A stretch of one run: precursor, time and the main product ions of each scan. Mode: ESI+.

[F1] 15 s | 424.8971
m/z (Th): 90.977, 220.934, 288.922
Abund: 1.00, 0.52, 0.32

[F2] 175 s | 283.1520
m/z (Th): 55.935, 72.937, 90.948, 127.992, 129.971, 131.987, 133.966, 147.982, 151.977, 173.997, 187.977, 260.048, 261.042, 283.152
Abund: 0.09, 0.06, 0.09, 0.04, 0.08, 0.07, 0.06, 0.04, 0.13, 0.05, 0.05, 0.05, 0.22, 1.00

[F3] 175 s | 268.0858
m/z (Th): 171.033, 189.044, 209.049, 227.059, 245.070, 263.080, 268.085
Abund: 0.05, 0.06, 0.04, 0.43, 1.00, 0.53, 0.03

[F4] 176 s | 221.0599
m/z (Th): 56.965, 90.977, 157.017, 174.985, 175.028, 193.038, 198.001, 198.044
Abund: 0.14, 0.05, 0.14, 0.05, 1.00, 0.52, 0.03, 0.09

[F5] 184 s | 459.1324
m/z (Th): 91.905, 94.928, 100.991, 119.002, 138.846, 148.022, 163.028, 181.038, 197.012, 215.023, 267.054, 285.066, 311.079, 454.479
Abund: 0.06, 0.05, 0.05, 0.10, 0.07, 0.05, 0.32, 0.16, 0.40, 0.20, 1.00, 0.23, 0.06, 0.06

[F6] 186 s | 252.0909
m/z (Th): 130.851, 192.913, 199.064, 229.075, 230.850, 247.086, 252.091
Abund: 0.05, 0.05, 0.07, 1.00, 0.05, 0.53, 0.06

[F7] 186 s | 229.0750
m/z (Th): 55.895, 163.207, 229.075
Abund: 0.06, 0.07, 1.00

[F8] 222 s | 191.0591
m/z (Th): 56.965, 112.991, 115.007, 131.002, 133.017, 139.982, 149.012, 151.028, 167.977, 189.044, 191.058
Abund: 1.00, 0.08, 0.11, 0.17, 0.76, 0.09, 0.10, 0.76, 0.17, 0.06, 0.29

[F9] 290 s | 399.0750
m/z (Th): 83.964, 105.033, 131.095, 149.060, 179.002, 197.012, 215.023, 223.029, 229.023, 267.054, 285.064, 371.080, 373.059, 399.075
Abund: 0.04, 0.30, 0.06, 0.90, 0.19, 1.00, 0.56, 0.05, 0.05, 0.39, 0.12, 0.26, 0.06, 0.75

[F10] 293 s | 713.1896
m/z (Th): 105.033, 149.060, 179.002, 197.012, 215.023, 267.054, 285.064, 371.080, 389.092, 399.075, 417.086
Abund: 0.03, 0.21, 0.04, 0.26, 0.11, 0.15, 0.06, 0.15, 0.03, 1.00, 0.12

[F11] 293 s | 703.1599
m/z (Th): 105.033, 149.060, 179.002, 197.012, 215.023, 239.150, 267.054, 381.786, 389.046, 389.096, 407.007, 407.057, 407.112, 456.793
Abund: 0.05, 0.41, 0.05, 0.40, 0.26, 0.04, 0.23, 0.05, 0.96, 0.05, 0.07, 1.00, 0.05, 0.04

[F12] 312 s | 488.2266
m/z (Th): 114.945, 178.174, 185.163, 367.676, 401.167, 419.178, 424.189, 437.189, 442.194
Abund: 0.04, 0.05, 0.05, 0.05, 0.42, 1.00, 0.06, 0.19, 0.10

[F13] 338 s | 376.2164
m/z (Th): 54.063, 61.048, 62.993, 138.130, 180.810, 281.272, 335.188, 353.200, 371.210, 376.216
Abund: 0.04, 0.04, 0.04, 0.05, 0.05, 0.06, 0.25, 1.00, 0.27, 0.07

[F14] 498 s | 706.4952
m/z (Th): 57.070, 91.907, 283.128, 292.235, 315.164, 327.078, 383.140, 439.036, 439.204, 495.266, 551.331, 607.392, 663.450, 668.731
Abund: 0.18, 0.05, 0.05, 0.05, 0.05, 0.21, 0.47, 0.06, 0.55, 1.00, 0.37, 0.39, 0.15, 0.05

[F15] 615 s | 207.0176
m/z (Th): 115.964, 116.972, 133.975, 156.991, 165.991, 184.002
Abund: 1.00, 0.06, 0.45, 0.07, 0.09, 0.16

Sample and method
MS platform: Q Exactive
Sample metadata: run type: blank
Data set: Bacteriophage
